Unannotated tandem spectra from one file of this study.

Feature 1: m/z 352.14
strong (>30%): 302.14 270.11 252.10 226.09 223.08 185.06
medium (5-30%): 284.13 258.11 256.08 255.10 253.10 242.10 241.09 240.11 227.07 224.08 213.09 211.08 199.08 197.09 197.06 195.08 193.06 183.08 181.07 174.06 167.08 165.07 153.08 135.05
weak (<5%): 187.06
